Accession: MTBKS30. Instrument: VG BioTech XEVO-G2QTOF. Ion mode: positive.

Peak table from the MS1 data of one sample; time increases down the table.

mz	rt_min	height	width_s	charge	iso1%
487.257	5.75	1.7e2	3	-	-
569.241	5.75	1.6e2	1	-	-
130.965	5.75	2.5e2	2	-	-
504.299	5.75	1.1e2	4	-	-
153.126	5.76	2.5e2	4	-	-
531.214	5.76	1.2e2	2	-	-
470.269	5.76	2.5e2	2	-	-
163.035	5.76	1.4e2	2	-	-
154.990	5.76	1.4e2	1	-	-
139.113	5.77	1.8e2	3	-	-
623.182	5.77	1.6e2	2	-	-
139.988	5.77	1.6e2	6	-	-
113.015	5.77	1.2e2	4	-	-
184.990	5.77	1.2e2	3	-	-
102.033	5.77	1.1e2	7	-	-
590.283	5.77	1.8e2	2	-	-
471.263	5.77	1.2e2	2	-	-
609.169	5.78	3.2e2	2	-	-
147.930	5.78	1.6e2	5	-	-
169.123	5.78	1.2e2	3	-	-
267.177	5.78	1.2e2	2	-	-
609.156	5.79	2.1e2	2	-	-
184.986	5.79	2.8e2	2	-	-
90.510	5.79	1.8e2	2	-	-
568.236	5.79	1.4e2	1	-	-
182.964	5.79	1.2e2	3	-	-
169.977	5.80	2.7e2	1	-	-
171.144	5.80	1.3e2	14	-	-
171.100	5.81	3.4e2	3	-	-
416.228	5.86	3.4e2	5	-	-
937.500	5.86	2.9e2	4	-	-
513.205	5.86	2.7e2	7	-	-
319.192	5.86	2.6e2	6	-	-
1056.486	5.86	2.4e2	6	-	-
124.081	5.86	1.8e2	10	-	-
95.085	5.86	1.8e2	7	-	-
435.238	5.86	1.6e2	11	-	-
609.170	5.86	1.3e2	7	-	-
514.316	5.89	3.0e2	10	-	-
151.076	5.89	2.1e2	10	-	-
639.160	5.93	1.1e2	5	-	-
110.019	5.99	3.2e2	5	-	-
186.955	5.99	1.9e2	2	-	-
153.127	5.99	1.6e2	1	-	-
90.508	5.99	1.6e2	5	-	-
130.965	6.00	2.4e2	5	-	-
382.140	6.01	1.6e2	4	-	-
90.505	6.01	1.3e2	7	-	-
546.320	6.02	1.9e2	3	-	-
547.307	6.02	1.6e2	4	-	-
291.603	6.02	1.5e2	2	-	-
1005.503	6.03	3.5e2	3	-	-
317.174	6.03	1.4e2	2	-	-
142.124	6.03	1.1e2	4	-	-
449.232	6.03	3.2e2	3	-	-
1043.475	6.03	1.8e2	1	-	-
521.283	6.03	1.7e2	3	-	-
147.932	6.03	1.6e2	3	-	-
549.313	6.03	1.4e2	2	-	-
139.987	6.03	1.4e2	3	-	-
467.249	6.03	1.2e2	2	-	-
282.158	6.04	1.8e2	2	-	-
295.227	6.04	1.8e2	1	-	-
113.016	6.04	1.6e2	2	-	-
157.123	6.04	1.4e2	2	-	-
1083.034	6.04	1.2e2	2	-	-
123.082	6.04	3.2e2	2	-	-
546.307	6.04	3.1e2	3	-	-
170.091	6.04	3.0e2	3	-	-
184.984	6.04	1.9e2	4	-	-
153.131	6.04	1.7e2	4	-	-
568.239	6.04	1.6e2	3	1	54
551.236	6.04	1.2e2	2	-	-
151.111	6.05	2.7e2	2	-	-
223.988	6.05	1.3e2	9	-	-
239.165	6.05	1.2e2	2	-	-
158.003	6.06	1.7e2	3	-	-
487.261	6.06	1.2e2	2	-	-
151.114	6.07	2.4e2	3	-	-
155.071	6.07	1.4e2	4	-	-
623.186	6.07	1.1e2	3	-	-
125.097	6.07	2.5e2	1	-	-
567.229	6.07	3.4e2	4	-	-
153.126	6.07	1.6e2	3	-	-
133.099	6.08	1.3e2	2	-	-
130.966	6.08	2.4e2	3	-	-
600.304	6.08	1.4e2	2	-	-
184.988	6.08	1.9e2	4	-	-
295.227	6.08	1.7e2	3	-	-
148.060	6.08	1.2e2	1	-	-
128.950	6.09	2.4e2	3	-	-
113.017	6.09	1.3e2	4	-	-
139.989	6.09	1.9e2	3	-	-
169.974	6.09	1.7e2	3	-	-
141.982	6.09	1.5e2	4	-	-
227.168	6.12	1.2e2	2	-	-
153.126	6.13	2.5e2	2	-	-
182.961	6.13	1.2e2	2	-	-
186.957	6.13	3.0e2	3	-	-
142.119	6.13	1.4e2	1	-	-
